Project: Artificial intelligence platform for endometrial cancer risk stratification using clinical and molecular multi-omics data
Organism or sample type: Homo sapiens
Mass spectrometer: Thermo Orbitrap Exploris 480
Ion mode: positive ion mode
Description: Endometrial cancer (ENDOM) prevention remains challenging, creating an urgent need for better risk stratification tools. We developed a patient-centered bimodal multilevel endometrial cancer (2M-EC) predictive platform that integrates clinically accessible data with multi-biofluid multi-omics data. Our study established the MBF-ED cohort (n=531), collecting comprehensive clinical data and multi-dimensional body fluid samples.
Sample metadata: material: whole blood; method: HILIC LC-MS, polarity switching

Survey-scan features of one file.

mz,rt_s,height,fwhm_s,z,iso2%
772.194,366,7.9e5,5,-,-
799.218,366,7.8e5,6,-,-
895.737,366,7.4e5,6,-,-
702.240,366,6.8e5,4,-,-
515.864,367,1.8e6,7,-,-
751.754,367,1.2e6,7,-,-
388.884,367,1.2e6,4,-,-
899.193,367,1.2e6,5,-,-
655.775,367,1.1e6,7,-,-
615.839,367,8.6e5,6,-,-
539.768,367,8.1e5,10,-,-
696.789,367,7.2e5,5,-,-
721.209,367,7.2e5,4,-,-
917.164,367,6.4e5,3,-,-
770.197,367,6.1e5,5,-,-
938.130,367,6.1e5,7,-,-
722.208,367,6.0e5,9,-,-
390.859,367,5.7e5,13,-,-
595.734,367,5.5e5,6,-,-
223.931,367,5.0e5,3,-,-
684.878,367,2.4e6,6,-,-
637.744,367,1.7e6,9,-,-
586.901,367,1.3e6,6,-,-
461.896,367,1.1e6,7,-,-
359.845,367,8.3e5,7,-,-
807.173,367,8.1e5,9,-,-
771.195,367,7.9e5,9,-,-
796.763,367,5.6e5,5,-,-
754.827,367,5.1e5,3,-,-
737.215,367,4.9e5,5,-,-
167.022,368,2.5e6,8,-,-
260.897,368,2.3e6,5,-,-
290.907,368,1.9e6,5,-,-
164.935,368,1.6e6,5,-,-
390.947,368,1.5e6,7,-,-
132.065,368,8.6e5,9,-,-
457.822,368,8.4e5,7,-,-
202.891,368,7.7e5,3,-,-
441.791,368,7.3e5,7,-,-
714.888,368,7.0e5,5,-,-
298.852,368,6.9e5,5,-,-
753.752,368,6.2e5,7,-,-
541.766,368,4.6e5,6,-,-
129.066,369,2.7e6,8,-,-
197.975,369,2.4e6,8,-,-
222.941,369,1.8e6,5,-,-
204.978,369,1.4e6,8,-,-
334.992,369,9.3e5,3,-,-
358.873,369,7.1e5,5,-,-
791.689,369,7.0e5,7,-,-
262.895,369,5.4e5,3,-,-
616.912,369,5.3e5,4,-,-
534.296,369,4.3e6,6,-,-
90.055,369,2.7e6,10,-,-
176.865,369,1.7e6,27,-,-
102.055,369,8.8e5,9,-,-
207.917,369,6.2e5,9,-,-
393.929,369,5.6e5,8,-,-
112.896,370,5.2e6,4,-,-
156.042,370,4.4e6,5,-,-
114.893,370,1.4e6,4,-,-
74.060,370,1.3e6,12,-,-
727.799,370,9.3e5,15,-,-
310.847,370,8.0e5,5,-,-
431.868,370,6.4e5,7,-,-
639.831,370,5.1e5,7,-,-
391.931,371,2.1e6,8,-,-
687.861,371,1.0e6,7,-,-
825.777,371,8.6e5,12,-,-
307.964,371,6.3e5,5,-,-
688.726,371,5.4e5,7,-,-
490.834,371,5.3e5,5,-,-
1019.731,371,4.6e5,5,-,-
152.022,371,2.9e6,7,-,-
293.955,371,2.6e6,8,-,-
587.885,371,2.0e6,7,-,-
685.861,371,1.8e6,8,-,-
245.945,371,1.3e6,8,-,-
403.943,371,1.2e6,5,-,-
265.035,371,1.0e6,5,-,-
501.920,371,8.7e5,5,-,-
233.933,371,8.5e5,9,-,-
567.799,371,6.6e5,9,-,-
469.822,371,5.7e5,5,-,-
1056.593,371,5.6e5,7,-,-
331.910,371,5.2e5,7,-,-
827.135,371,4.9e5,8,-,-
414.897,371,4.5e5,6,-,-
180.872,372,5.0e6,27,-,-
246.004,372,3.9e6,7,-,-
305.966,372,3.1e6,7,-,-
120.066,372,1.8e6,9,-,-
263.955,372,1.6e6,8,-,-
697.873,372,1.1e6,7,-,-
489.908,372,9.9e5,7,-,-
699.872,372,9.5e5,6,-,-
443.878,372,8.5e5,6,-,-
601.895,372,8.0e5,5,-,-
894.594,372,7.6e5,9,-,-
972.604,372,7.3e5,4,-,-
295.953,372,6.2e5,7,-,-
778.646,372,5.9e5,5,-,-
527.864,372,5.6e5,9,-,-
541.854,372,5.6e5,6,-,-
377.014,372,5.5e5,3,-,-
343.981,372,5.1e5,3,-,-
178.883,372,4.6e5,24,-,-
679.766,372,4.6e5,5,-,-
599.896,373,1.7e6,6,-,-
176.886,373,1.5e6,13,-,-
943.585,373,1.0e6,9,-,-
726.662,373,8.5e5,7,-,-
176.888,373,8.5e5,5,-,-
923.616,373,8.2e5,5,-,-
855.160,373,7.8e5,5,-,-
737.808,373,7.1e5,5,-,-
904.148,373,6.9e5,6,-,-
248.002,373,5.6e5,5,-,-
1043.558,373,1.0e6,6,1,-
182.058,373,8.2e5,5,-,-
824.640,373,7.8e5,9,-,-
925.613,373,6.5e5,4,-,-
827.634,373,6.4e5,9,-,-
806.170,373,5.3e5,8,-,-
777.150,373,5.3e5,7,-,-
885.180,373,5.2e5,5,-,-
625.753,373,5.0e5,7,-,-
826.139,373,4.7e5,7,-,-
845.607,374,1.1e6,6,-,-
747.630,374,1.1e6,9,-,-
946.577,374,7.1e5,9,-,-
993.567,374,6.8e5,5,-,-
960.616,374,6.8e5,7,-,-
982.520,374,5.3e5,8,-,-
895.095,374,5.2e5,5,2,-
652.650,374,4.7e5,10,-,-
96.928,375,6.1e6,13,-,-
332.817,375,1.8e6,26,-,-
430.794,375,1.5e6,25,-,-
796.617,375,1.2e6,6,1,-
678.673,375,8.6e5,8,-,-
708.195,375,7.0e5,4,-,-
945.577,375,6.7e5,7,-,-
230.886,375,6.3e5,4,-,-
848.602,375,6.0e5,9,-,-
658.706,375,6.0e5,9,-,-
757.183,375,5.4e5,6,-,-
600.664,375,5.3e5,7,-,-
1082.494,375,5.2e5,7,-,-
201.066,375,5.0e5,8,-,-
1142.529,375,4.8e5,5,-,-
1013.535,375,4.7e5,6,-,-
611.719,375,4.5e5,7,-,-
748.629,375,2.3e6,9,-,-
396.022,375,1.3e6,7,-,-
677.676,375,7.1e5,11,-,-
591.976,375,6.9e5,5,-,-
514.738,375,6.3e5,23,-,-
998.551,375,5.8e5,4,-,-
1070.581,375,5.3e5,4,-,-
176.867,376,2.3e6,17,-,-
178.951,376,2.0e6,8,-,-
493.999,376,1.2e6,5,-,-
698.640,376,8.8e5,7,1,-
374.905,376,8.6e5,6,-,-
767.597,376,7.0e5,5,-,-
718.609,376,6.4e5,5,-,-
795.619,376,6.2e5,7,-,-
729.659,376,6.1e5,2,-,-
689.953,376,6.0e5,5,-,-
719.606,376,5.0e5,7,-,-
1080.495,376,4.9e5,5,-,-
844.529,376,4.7e5,8,-,-
568.706,377,2.3e6,11,-,-
846.606,377,1.8e6,10,1,-
470.729,377,1.5e6,10,-,-
704.620,377,1.2e6,8,-,-
984.518,377,8.4e5,7,-,-
750.627,377,7.5e5,10,-,-
629.685,377,6.2e5,7,-,-
322.897,377,5.3e5,8,-,-
842.532,377,5.1e5,9,-,-
817.583,377,5.0e5,5,-,-
276.928,377,1.1e6,7,-,-
884.542,377,1.0e6,8,-,-
900.575,377,9.4e5,8,-,-
886.540,377,9.1e5,7,-,-
802.597,377,8.3e5,9,-,-
232.842,377,6.0e5,13,-,-
816.585,377,5.6e5,7,-,-
468.731,378,2.7e6,11,-,-
648.653,378,2.6e6,9,1,75
84.911,378,1.2e6,30,-,-
786.565,378,1.1e6,10,-,-
804.596,378,7.8e5,7,-,-
570.705,378,6.5e5,12,-,-
298.045,378,6.3e5,6,-,-
902.572,378,6.0e5,10,-,-
318.784,378,4.7e5,19,-,-
361.174,379,5.0e6,7,1,-
